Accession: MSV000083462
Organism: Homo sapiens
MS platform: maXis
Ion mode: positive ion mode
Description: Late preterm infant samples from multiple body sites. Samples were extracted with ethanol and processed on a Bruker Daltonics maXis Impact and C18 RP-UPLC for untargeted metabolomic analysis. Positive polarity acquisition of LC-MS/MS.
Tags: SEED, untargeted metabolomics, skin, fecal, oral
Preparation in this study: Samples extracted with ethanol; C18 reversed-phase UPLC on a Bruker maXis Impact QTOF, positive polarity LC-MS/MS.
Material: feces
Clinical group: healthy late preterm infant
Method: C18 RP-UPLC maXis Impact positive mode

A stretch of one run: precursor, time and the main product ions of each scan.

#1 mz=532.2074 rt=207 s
{126.023, 809}
{145.098, 132}
{147.118, 136}
{157.102, 260}
{159.119, 303}
{186.061, 139}
{197.135, 164}
{208.066, 217}
{209.135, 121}
{211.151, 175}
{253.197, 270}
{267.159, 999}
{268.163, 192}
{276.093, 145}
{277.199, 132}
{279.214, 268}
{285.133, 210}
{295.208, 238}
{297.225, 127}
{331.208, 145}
{332.213, 247}
{335.240, 366}
{350.223, 265}
{353.251, 347}
{460.255, 311}
{461.259, 131}
{478.267, 483}
{496.277, 139}

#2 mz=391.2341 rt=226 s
{107.085, 27}
{115.077, 36}
{124.089, 23}
{147.119, 42}
{149.027, 28}
{149.099, 46}
{156.013, 35}
{159.093, 70}
{159.119, 46}
{160.099, 27}
{169.107, 30}
{170.059, 59}
{173.136, 29}
{174.077, 24}
{187.087, 26}
{204.050, 30}
{205.087, 23}
{212.130, 23}
{223.149, 38}
{230.141, 121}
{231.142, 39}
{255.152, 36}
{267.055, 29}
{300.174, 24}
{333.212, 26}
{391.234, 999}

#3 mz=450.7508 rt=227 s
{89.061, 234}
{103.040, 73}
{131.087, 39}
{133.088, 247}
{134.090, 37}
{144.079, 110}
{157.105, 34}
{159.117, 37}
{166.092, 41}
{168.058, 37}
{177.115, 192}
{178.117, 35}
{181.063, 50}
{207.055, 34}
{221.143, 45}
{233.073, 51}
{251.084, 92}
{261.128, 32}
{277.097, 40}
{295.208, 46}
{301.097, 53}
{425.724, 48}
{447.238, 52}
{447.742, 472}
{448.242, 210}
{448.742, 58}
{449.246, 75}
{450.751, 999}

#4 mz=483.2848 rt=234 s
{87.047, 111}
{89.061, 877}
{102.069, 89}
{103.041, 159}
{133.088, 999}
{144.079, 148}
{145.103, 77}
{158.083, 144}
{159.118, 96}
{177.115, 409}
{183.118, 78}
{199.151, 80}
{209.135, 142}
{211.147, 104}
{221.139, 133}
{225.165, 80}
{227.146, 152}
{235.153, 91}
{253.161, 108}
{317.231, 258}
{318.232, 93}
{335.240, 737}
{336.245, 204}
{353.253, 192}
{354.254, 76}
{410.274, 446}
{411.277, 183}
{428.285, 199}

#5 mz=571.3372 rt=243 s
{80.056, 93}
{87.046, 85}
{89.060, 648}
{102.068, 83}
{103.040, 151}
{124.080, 128}
{131.071, 94}
{133.087, 960}
{134.091, 83}
{138.054, 85}
{144.078, 273}
{154.933, 83}
{159.121, 99}
{166.092, 135}
{172.945, 135}
{177.114, 440}
{190.956, 106}
{213.971, 147}
{221.141, 138}
{253.199, 125}
{389.205, 182}
{469.161, 707}
{487.173, 999}
{488.175, 179}
{552.342, 85}
{568.230, 217}
{568.334, 176}
{569.239, 138}

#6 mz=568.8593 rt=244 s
{80.055, 35}
{87.045, 38}
{89.061, 246}
{102.068, 82}
{103.040, 123}
{124.083, 88}
{133.088, 433}
{135.108, 34}
{138.057, 58}
{144.080, 98}
{155.104, 41}
{159.117, 32}
{166.091, 37}
{177.115, 197}
{199.183, 34}
{213.130, 41}
{221.138, 36}
{253.199, 56}
{405.206, 34}
{423.210, 56}
{469.164, 32}
{487.174, 91}
{487.307, 61}
{524.349, 38}
{552.348, 44}
{566.290, 48}
{566.337, 37}
{567.339, 999}

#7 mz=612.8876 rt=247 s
{87.042, 55}
{89.061, 498}
{102.068, 88}
{124.082, 74}
{131.072, 77}
{133.049, 40}
{133.087, 999}
{134.090, 54}
{138.058, 65}
{144.078, 175}
{155.102, 39}
{166.092, 115}
{177.114, 481}
{178.117, 66}
{186.078, 39}
{199.130, 39}
{204.088, 45}
{221.140, 152}
{265.167, 47}
{283.176, 37}
{337.113, 61}
{381.325, 55}
{382.320, 39}
{399.333, 54}
{588.258, 84}
{609.342, 42}
{610.350, 65}
{611.331, 417}

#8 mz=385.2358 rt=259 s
{86.098, 62}
{95.083, 71}
{98.099, 45}
{99.046, 52}
{107.086, 49}
{119.086, 51}
{121.067, 100}
{123.084, 65}
{128.108, 999}
{129.110, 69}
{131.086, 52}
{133.102, 123}
{135.117, 62}
{137.063, 50}
{145.100, 67}
{153.091, 57}
{159.118, 47}
{163.112, 49}
{165.097, 43}
{171.117, 80}
{211.152, 53}
{212.164, 243}
{226.144, 45}
{227.176, 47}
{240.161, 122}
{241.162, 68}
{273.186, 60}
{383.205, 44}

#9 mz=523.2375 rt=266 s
{127.040, 32}
{169.050, 74}
{425.271, 999}
{426.274, 322}
{427.275, 50}
{443.281, 276}
{444.284, 98}
{523.240, 333}

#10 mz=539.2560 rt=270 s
{116.071, 135}
{148.004, 41}
{153.129, 41}
{212.075, 798}
{213.079, 119}
{214.075, 38}
{255.118, 999}
{255.212, 48}
{256.120, 154}
{257.113, 41}
{283.113, 895}
{284.116, 151}
{285.107, 38}
{311.108, 423}
{312.109, 77}
{313.103, 31}
{396.198, 31}
{502.260, 32}

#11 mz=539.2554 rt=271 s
{116.071, 134}
{126.056, 92}
{135.118, 31}
{138.057, 37}
{144.066, 37}
{148.004, 43}
{153.128, 46}
{168.067, 38}
{204.088, 90}
{212.076, 839}
{213.078, 94}
{214.073, 40}
{255.117, 999}
{255.213, 96}
{256.120, 142}
{257.115, 34}
{283.113, 861}
{284.116, 162}
{285.111, 54}
{311.108, 473}
{312.111, 57}
{396.197, 38}

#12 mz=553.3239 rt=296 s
{194.118, 637}
{195.122, 86}
{239.140, 53}
{279.208, 216}
{280.212, 42}
{307.203, 999}
{308.205, 185}
{335.199, 161}
{336.204, 60}
{551.324, 46}

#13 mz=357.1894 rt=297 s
{105.032, 58}
{107.085, 25}
{109.066, 13}
{133.100, 15}
{135.117, 25}
{137.062, 12}
{137.096, 14}
{147.119, 17}
{153.091, 17}
{159.116, 11}
{161.135, 19}
{163.077, 51}
{173.130, 12}
{187.058, 374}
{188.061, 15}
{299.185, 31}
{357.189, 999}

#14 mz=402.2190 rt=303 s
{95.086, 114}
{105.069, 131}
{109.064, 105}
{119.086, 162}
{121.065, 554}
{131.086, 105}
{133.101, 137}
{135.081, 136}
{145.101, 113}
{147.081, 199}
{147.116, 103}
{157.103, 142}
{159.118, 135}
{161.097, 122}
{173.097, 182}
{209.133, 240}
{211.149, 114}
{227.143, 154}
{231.084, 999}
{232.089, 104}
{235.172, 154}
{247.170, 137}
{299.200, 107}
{333.223, 183}
{343.212, 127}
{351.233, 288}
{369.242, 229}
{402.218, 581}

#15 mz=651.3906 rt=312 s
{197.155, 25}
{281.228, 20}
{299.237, 36}
{317.248, 65}
{318.254, 20}
{337.105, 368}
{338.107, 81}
{365.130, 14}
{481.262, 44}
{649.354, 14}
{649.411, 16}
{651.391, 999}

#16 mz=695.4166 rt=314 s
{133.085, 9}
{135.080, 11}
{198.159, 14}
{235.207, 13}
{253.216, 12}
{267.202, 9}
{271.227, 12}
{287.199, 18}
{288.202, 10}
{337.098, 13}
{351.214, 24}
{353.100, 63}
{353.232, 21}
{354.104, 15}
{355.264, 86}
{356.263, 21}
{365.135, 108}
{365.203, 16}
{366.137, 25}
{373.273, 28}
{374.285, 10}
{379.209, 11}
{381.190, 23}
{383.162, 9}
{465.249, 9}
{525.285, 18}
{693.432, 38}
{695.417, 999}

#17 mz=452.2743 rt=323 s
{194.117, 999}
{195.121, 122}
{239.139, 103}
{279.207, 88}
{307.201, 312}
{308.205, 52}

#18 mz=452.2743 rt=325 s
{194.117, 999}
{195.121, 126}
{239.139, 96}
{279.207, 90}
{307.201, 283}
{308.205, 40}

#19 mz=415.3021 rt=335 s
{85.029, 35}
{93.069, 28}
{107.085, 24}
{109.101, 24}
{119.083, 20}
{135.117, 21}
{145.102, 30}
{147.117, 25}
{149.058, 30}
{163.111, 28}
{171.111, 23}
{412.305, 21}
{413.290, 113}
{415.301, 999}

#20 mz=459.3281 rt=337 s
{91.052, 12}
{95.086, 26}
{107.086, 21}
{131.086, 16}
{133.101, 15}
{135.116, 24}
{147.117, 28}
{149.056, 18}
{161.134, 19}
{165.091, 20}
{339.186, 12}
{457.271, 41}
{457.312, 126}
{459.329, 999}

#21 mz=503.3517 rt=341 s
{107.082, 12}
{123.079, 11}
{125.094, 22}
{133.103, 20}
{139.109, 12}
{147.114, 13}
{149.061, 15}
{171.113, 13}
{173.132, 12}
{188.073, 15}
{217.156, 11}
{277.005, 11}
{295.227, 13}
{317.161, 12}
{399.151, 34}
{409.314, 12}
{417.164, 31}
{435.172, 15}
{500.301, 16}
{500.336, 23}
{501.181, 11}
{501.278, 30}
{501.333, 151}
{503.353, 999}

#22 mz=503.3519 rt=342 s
{89.061, 19}
{121.099, 30}
{123.115, 23}
{149.096, 24}
{237.165, 15}
{247.081, 16}
{257.073, 16}
{295.200, 13}
{399.154, 45}
{409.307, 20}
{417.161, 30}
{435.168, 14}
{484.343, 26}
{500.184, 19}
{500.291, 15}
{501.221, 13}
{501.332, 134}
{503.352, 999}

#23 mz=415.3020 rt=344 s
{95.085, 24}
{119.087, 21}
{121.099, 28}
{125.095, 62}
{131.087, 26}
{133.102, 33}
{145.101, 30}
{147.116, 21}
{148.119, 24}
{157.101, 28}
{159.117, 43}
{161.135, 30}
{163.151, 29}
{167.071, 22}
{171.116, 21}
{173.131, 26}
{201.161, 29}
{253.190, 21}
{255.208, 44}
{256.214, 30}
{397.306, 23}
{405.251, 22}
{405.747, 21}
{413.290, 155}
{415.302, 999}

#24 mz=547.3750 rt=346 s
{83.085, 17}
{105.036, 12}
{109.100, 14}
{133.091, 13}
{153.094, 12}
{173.132, 16}
{191.108, 14}
{233.077, 56}
{261.109, 16}
{275.198, 13}
{335.226, 13}
{337.103, 232}
{337.237, 12}
{338.107, 65}
{345.177, 15}
{469.279, 12}
{544.339, 12}
{545.357, 200}
{547.376, 999}

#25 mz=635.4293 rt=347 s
{125.096, 14}
{126.053, 27}
{133.105, 18}
{138.052, 35}
{157.099, 14}
{165.090, 15}
{186.077, 17}
{204.085, 46}
{225.110, 15}
{227.125, 20}
{253.135, 30}
{319.187, 29}
{321.170, 15}
{323.181, 16}
{323.220, 29}
{335.219, 18}
{337.102, 45}
{337.230, 18}
{345.144, 15}
{349.194, 15}
{365.134, 27}
{369.202, 18}
{451.230, 26}
{632.345, 17}
{632.414, 27}
{633.250, 16}
{633.415, 252}
{635.430, 999}

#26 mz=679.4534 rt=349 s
{133.086, 55}
{204.085, 30}
{227.127, 38}
{245.137, 29}
{267.119, 38}
{335.219, 97}
{336.221, 33}
{337.103, 406}
{337.235, 64}
{338.103, 55}
{351.210, 34}
{363.199, 31}
{365.133, 893}
{365.189, 100}
{365.231, 37}
{366.138, 232}
{367.153, 46}
{367.205, 232}
{368.209, 30}
{385.182, 27}
{437.193, 71}
{438.194, 69}
{493.245, 61}
{676.422, 31}
{677.434, 286}
{679.456, 999}

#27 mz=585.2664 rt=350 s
{89.059, 46}
{125.096, 67}
{133.086, 70}
{165.089, 40}
{177.109, 32}
{189.112, 35}
{225.102, 35}
{225.186, 71}
{238.111, 58}
{239.118, 35}
{241.134, 40}
{253.132, 999}
{254.137, 211}
{345.143, 485}
{346.147, 128}
{347.147, 37}
{397.218, 42}
{558.014, 64}
{583.247, 53}
{583.310, 48}
{583.342, 59}
{585.266, 70}

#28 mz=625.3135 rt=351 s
{477.985, 43}
{540.001, 102}
{558.013, 38}
{622.024, 999}
{623.027, 273}
{625.315, 48}

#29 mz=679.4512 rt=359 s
{211.094, 43}
{333.201, 51}
{334.204, 30}
{335.218, 140}
{336.218, 38}
{337.103, 588}
{337.233, 49}
{338.107, 128}
{363.119, 34}
{365.134, 815}
{365.191, 121}
{365.228, 74}
{366.136, 181}
{366.193, 36}
{366.229, 26}
{367.143, 42}
{367.206, 596}
{368.209, 129}
{676.441, 25}
{677.384, 44}
{677.438, 154}
{679.455, 999}

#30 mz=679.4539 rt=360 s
{149.057, 61}
{283.026, 36}
{334.096, 32}
{337.103, 870}
{338.106, 167}
{339.112, 31}
{351.159, 33}
{363.212, 40}
{365.134, 999}
{365.191, 121}
{365.228, 145}
{366.136, 250}
{366.197, 38}
{366.234, 33}
{367.157, 49}
{367.208, 184}
{677.436, 140}
{679.455, 482}
